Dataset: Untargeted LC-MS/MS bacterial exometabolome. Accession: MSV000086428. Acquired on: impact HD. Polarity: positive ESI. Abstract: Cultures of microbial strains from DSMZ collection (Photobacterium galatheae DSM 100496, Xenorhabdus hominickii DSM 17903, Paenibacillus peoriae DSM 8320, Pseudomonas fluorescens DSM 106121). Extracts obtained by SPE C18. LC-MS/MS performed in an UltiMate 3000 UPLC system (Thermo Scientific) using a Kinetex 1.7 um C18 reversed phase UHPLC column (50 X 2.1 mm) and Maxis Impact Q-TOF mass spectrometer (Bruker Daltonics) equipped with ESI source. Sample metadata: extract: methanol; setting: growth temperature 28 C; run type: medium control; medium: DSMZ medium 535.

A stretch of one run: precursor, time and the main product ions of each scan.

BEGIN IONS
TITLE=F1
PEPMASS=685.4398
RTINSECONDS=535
685.439 100
END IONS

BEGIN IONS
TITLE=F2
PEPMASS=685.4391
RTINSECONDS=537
685.439 100
END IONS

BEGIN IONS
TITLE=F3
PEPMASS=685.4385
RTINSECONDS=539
685.438 100
END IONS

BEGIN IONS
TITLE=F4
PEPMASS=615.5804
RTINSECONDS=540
104.947 2
123.004 1
175.003 1
181.055 2
184.859 1
186.965 1
195.072 1
197.050 1
239.102 1
240.103 1
311.132 1
335.209 1
357.145 1
367.191 1
391.238 1
465.010 1
559.511 3
612.322 1
612.530 1
613.333 2
613.450 1
613.555 2
615.581 100
END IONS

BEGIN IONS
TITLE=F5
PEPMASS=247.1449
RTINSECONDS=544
124.048 100
125.051 5
148.052 20
165.082 6
166.976 11
END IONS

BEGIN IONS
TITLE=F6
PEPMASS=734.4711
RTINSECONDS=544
95.041 2
120.926 16
124.899 2
132.951 4
145.962 2
162.047 2
163.975 28
167.948 6
185.961 5
186.966 3
235.106 2
265.241 2
299.179 3
301.194 6
337.148 2
413.195 8
415.201 3
441.227 3
478.228 6
479.228 2
480.242 4
519.267 2
575.505 16
576.509 5
597.486 19
598.498 4
691.425 5
692.440 2
695.466 14
696.466 4
732.467 3
734.475 100
END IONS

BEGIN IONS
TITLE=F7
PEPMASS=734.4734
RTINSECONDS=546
66.999 1
95.041 2
120.927 9
145.962 2
163.977 29
167.947 8
181.983 1
185.967 4
186.967 3
203.044 2
217.055 2
242.831 1
244.931 1
247.224 2
255.093 2
277.075 2
299.178 2
301.193 3
302.193 2
337.090 1
413.197 8
415.214 2
435.179 2
441.233 2
478.223 6
479.230 2
480.237 4
575.500 22
576.506 5
597.484 23
598.490 3
691.428 4
695.464 14
696.466 3
731.421 2
734.474 100
END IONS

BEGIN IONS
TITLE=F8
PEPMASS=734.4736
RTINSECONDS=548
74.044 2
104.947 3
120.927 11
124.897 1
163.977 21
167.948 12
184.855 1
185.961 6
186.972 2
197.051 1
228.961 3
268.974 3
299.178 3
301.195 8
413.196 10
415.213 5
437.197 2
442.237 1
456.242 3
457.236 2
459.237 2
478.223 7
479.222 2
480.240 5
481.236 1
502.291 1
575.502 21
576.499 5
597.487 21
598.486 4
691.434 2
692.436 1
695.467 12
696.467 2
732.494 2
734.474 100
END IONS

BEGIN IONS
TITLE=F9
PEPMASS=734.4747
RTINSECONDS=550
104.950 1
118.929 1
120.925 12
120.948 1
124.897 3
137.024 1
145.965 2
163.977 32
167.948 9
184.862 1
185.962 4
197.044 1
237.194 1
299.178 1
301.194 4
302.197 2
413.198 8
414.200 2
415.202 2
427.225 1
435.179 2
441.240 1
478.228 6
479.239 1
480.245 3
519.258 2
575.504 22
576.509 8
597.299 2
597.491 18
598.488 5
691.428 1
695.469 13
696.471 2
731.538 1
734.474 100
END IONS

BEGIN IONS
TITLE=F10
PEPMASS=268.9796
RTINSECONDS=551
104.949 100
132.951 6
144.905 11
148.050 9
184.859 12
186.969 17
267.100 5
END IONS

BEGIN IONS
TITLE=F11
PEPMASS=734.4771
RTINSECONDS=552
95.039 2
120.926 15
135.080 2
138.940 1
163.976 41
164.979 1
167.948 7
184.858 2
185.961 7
237.204 1
265.231 2
299.177 3
301.193 2
413.201 12
414.208 1
415.217 3
431.212 1
435.185 1
441.221 2
456.234 3
478.225 11
479.232 1
480.239 4
575.502 23
576.507 3
577.507 1
597.485 26
598.487 9
615.508 2
691.428 3
692.435 1
695.465 15
696.468 4
731.474 2
732.453 3
734.475 100
END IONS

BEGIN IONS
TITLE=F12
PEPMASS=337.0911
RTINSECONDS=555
80.898 64
104.949 64
107.017 100
148.050 60
172.058 42
182.865 68
184.860 92
189.085 48
213.086 66
230.117 65
254.121 69
277.123 45
279.149 54
295.154 73
337.091 97
END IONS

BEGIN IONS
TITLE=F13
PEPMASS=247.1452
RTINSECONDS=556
80.901 5
82.897 5
104.948 4
107.017 6
107.923 2
124.048 100
125.052 5
148.051 19
149.052 3
165.082 11
189.085 4
END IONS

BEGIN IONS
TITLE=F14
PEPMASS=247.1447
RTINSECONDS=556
83.011 9
104.948 3
107.018 7
124.048 100
125.047 4
148.051 32
165.081 12
END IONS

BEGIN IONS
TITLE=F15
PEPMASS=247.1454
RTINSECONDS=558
80.899 7
82.898 2
83.011 3
104.949 5
107.018 5
124.048 100
125.051 5
148.053 29
149.057 2
165.081 11
184.861 4
189.086 6
END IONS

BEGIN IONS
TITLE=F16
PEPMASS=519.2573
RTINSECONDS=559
80.900 4
104.949 2
118.930 2
123.079 3
138.869 2
184.859 11
186.968 2
204.911 2
228.961 4
280.860 2
353.083 3
357.136 2
519.256 100
END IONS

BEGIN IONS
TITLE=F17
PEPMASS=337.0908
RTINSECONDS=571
70.014 17
83.013 6
84.034 10
90.929 11
98.933 4
102.010 6
104.949 100
110.029 75
111.032 7
116.029 3
120.040 12
122.060 5
129.064 5
130.048 6
147.079 13
155.059 6
167.085 5
168.081 8
172.949 7
175.005 5
176.034 4
184.076 5
186.967 35
203.098 3
217.109 12
226.102 5
226.133 6
235.861 4
244.143 33
248.129 4
254.961 4
266.138 10
288.897 5
292.968 4
313.167 4
337.090 19
END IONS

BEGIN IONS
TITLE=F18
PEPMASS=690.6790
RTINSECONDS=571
70.013 7
120.041 18
195.084 14
212.113 13
217.058 9
226.093 10
228.958 10
229.131 12
234.087 7
268.977 7
269.088 12
278.130 10
295.157 9
296.143 7
314.119 10
323.156 26
331.147 40
332.149 7
363.164 10
380.162 18
395.219 10
397.154 13
411.178 8
428.206 100
429.207 25
471.245 7
485.235 14
485.739 7
526.262 7
549.483 8
623.812 7
632.814 7
673.341 17
674.344 7
682.353 17
682.857 10
END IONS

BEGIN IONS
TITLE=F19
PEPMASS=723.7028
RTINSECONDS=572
70.012 11
120.041 18
159.080 14
205.091 62
212.113 23
226.095 19
228.961 14
269.088 33
278.132 11
295.158 10
296.141 12
313.134 11
323.156 42
324.158 10
377.208 9
380.161 24
392.186 11
395.221 15
397.161 16
410.195 16
428.206 13
430.223 29
485.236 20
485.735 15
526.261 10
527.279 100
528.283 27
529.285 10
623.818 11
632.818 20
633.321 13
673.344 24
674.347 15
682.352 28
682.853 15
683.361 12
END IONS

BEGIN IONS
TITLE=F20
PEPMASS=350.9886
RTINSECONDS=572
70.013 10
83.997 2
84.034 5
98.931 3
104.949 100
110.030 18
146.057 2
152.049 3
183.122 2
186.967 37
188.082 3
223.129 3
240.115 3
242.889 3
244.147 3
261.114 3
268.043 3
268.843 3
268.982 5
270.836 3
276.928 3
289.934 4
290.947 2
END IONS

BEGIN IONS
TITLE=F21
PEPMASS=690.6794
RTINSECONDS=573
120.041 24
195.085 12
212.113 11
216.074 7
217.057 7
226.095 22
229.130 7
269.088 12
278.131 8
295.157 7
296.143 13
314.122 8
323.156 29
331.147 47
367.222 8
377.206 9
380.162 16
395.219 11
397.156 13
428.206 100
429.209 28
430.210 7
471.239 8
485.236 15
485.738 8
526.263 11
533.765 7
623.817 8
624.311 7
632.815 11
673.344 21
673.849 8
674.348 7
682.350 19
682.858 15
683.360 9
END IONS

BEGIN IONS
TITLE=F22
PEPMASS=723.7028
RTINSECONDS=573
118.046 15
120.042 24
159.081 9
195.084 10
205.091 44
212.113 25
226.096 19
269.087 26
278.130 17
296.141 10
323.156 45
324.163 9
363.164 10
380.162 24
380.663 10
395.218 18
397.155 20
410.197 20
413.193 9
428.206 11
430.220 22
485.234 21
485.738 12
510.255 9
526.270 13
527.279 100
528.277 28
533.763 10
623.814 10
632.818 17
644.008 11
673.343 20
674.351 12
682.355 25
682.853 14
683.355 9
END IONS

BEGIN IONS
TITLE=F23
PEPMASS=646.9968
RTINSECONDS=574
70.013 12
110.028 12
120.040 41
195.087 16
212.113 17
217.058 8
226.096 16
235.094 10
266.104 25
278.133 18
296.145 18
314.124 13
314.154 9
315.136 11
323.158 29
331.148 58
363.166 24
395.218 17
405.714 12
419.711 30
420.215 17
428.207 100
429.210 21
500.232 10
526.265 10
558.289 17
558.795 11
567.294 16
567.803 9
573.315 10
607.829 11
608.322 10
616.830 25
617.339 14
628.296 15
644.017 10
END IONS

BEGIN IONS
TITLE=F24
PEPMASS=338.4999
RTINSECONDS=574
70.013 34
83.997 6
84.033 23
102.012 5
104.009 7
104.949 10
110.029 100
111.028 5
116.029 6
120.040 19
129.064 21
130.048 21
139.088 6
147.078 27
155.059 17
161.073 5
168.082 4
175.073 8
184.079 8
217.107 25
222.098 4
226.106 10
226.132 17
231.098 5
240.107 10
244.144 87
245.109 9
245.147 12
247.114 5
248.128 10
249.111 6
266.142 22
274.136 12
274.956 6
292.970 23
313.172 14
END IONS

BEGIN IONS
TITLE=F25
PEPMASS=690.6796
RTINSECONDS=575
104.010 10
120.041 25
183.120 7
195.084 11
212.116 14
217.057 8
226.095 18
234.085 7
269.089 16
278.133 10
296.144 9
314.120 8
323.157 28
331.150 40
332.152 9
367.225 8
377.207 12
380.162 15
395.223 15
397.159 14
428.208 100
428.690 7
429.210 29
471.242 8
485.237 15
485.735 7
526.267 11
533.765 11
573.314 7
623.809 8
632.818 8
633.321 11
673.341 17
673.851 9
682.357 17
682.854 11
END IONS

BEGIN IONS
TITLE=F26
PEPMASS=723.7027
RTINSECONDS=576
70.013 11
104.009 14
118.045 16
120.041 32
159.080 10
195.084 12
205.092 50
212.113 23
226.095 22
269.086 24
278.132 14
295.162 14
296.147 13
323.157 54
324.161 13
363.167 12
380.163 20
392.186 10
395.217 21
397.156 23
410.192 13
428.209 15
430.222 29
485.234 26
485.737 12
526.268 13
527.279 100
528.284 29
533.767 12
573.315 12
623.812 10
632.822 11
673.345 30
674.347 14
682.352 24
682.857 19
END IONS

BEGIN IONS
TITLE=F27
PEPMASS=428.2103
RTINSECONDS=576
70.013 45
83.997 24
86.049 27
101.027 35
104.010 23
104.949 28
110.029 81
115.045 14
129.065 16
155.058 25
166.028 34
181.067 17
183.121 27
199.082 18
207.098 17
217.093 92
235.099 29
241.088 29
252.058 34
259.114 15
262.962 37
266.105 63
269.087 100
276.091 19
292.966 26
296.143 37
302.129 40
314.153 16
316.128 17
363.165 40
366.163 17
380.163 75
380.665 34
391.166 26
397.155 91
398.165 19
END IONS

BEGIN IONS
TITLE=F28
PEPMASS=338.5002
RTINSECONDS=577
70.013 19
84.033 23
102.011 5
104.009 5
110.029 100
111.032 6
115.045 4
120.041 15
129.064 26
130.048 16
138.028 4
139.088 5
147.078 40
155.059 9
168.084 4
175.073 6
182.081 5
184.079 7
203.090 7
217.108 18
226.106 10
226.131 10
240.108 8
244.144 88
245.108 7
245.145 12
248.130 8
249.112 8
256.945 4
266.141 21
267.146 6
274.136 7
274.956 11
292.968 35
312.138 4
313.172 10
END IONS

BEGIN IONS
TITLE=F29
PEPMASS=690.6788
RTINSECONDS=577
104.010 8
110.030 8
120.040 25
183.119 7
195.086 10
212.113 12
226.095 15
234.084 10
269.087 16
278.130 11
295.162 7
296.142 10
314.117 10
323.156 25
331.148 34
332.150 9
363.167 6
380.161 14
380.664 8
395.218 11
397.157 14
428.207 100
429.209 20
471.238 7
485.234 13
526.263 7
534.261 7
573.311 6
623.814 8
632.819 12
633.321 9
673.341 15
673.854 6
682.352 12
682.852 11
683.357 8
END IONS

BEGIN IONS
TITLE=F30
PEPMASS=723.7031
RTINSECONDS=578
120.041 22
159.079 15
195.086 11
205.092 58
212.114 16
226.096 24
269.087 23
278.131 11
295.159 18
296.145 13
313.134 13
323.157 45
363.163 15
380.162 24
380.664 12
392.182 14
395.219 22
397.155 19
410.196 26
428.207 12
430.220 33
471.237 11
485.235 31
485.735 15
526.269 15
527.277 100
528.284 23
533.766 12
623.810 11
624.315 12
632.820 15
644.015 14
673.340 24
673.853 16
674.350 15
682.354 18
END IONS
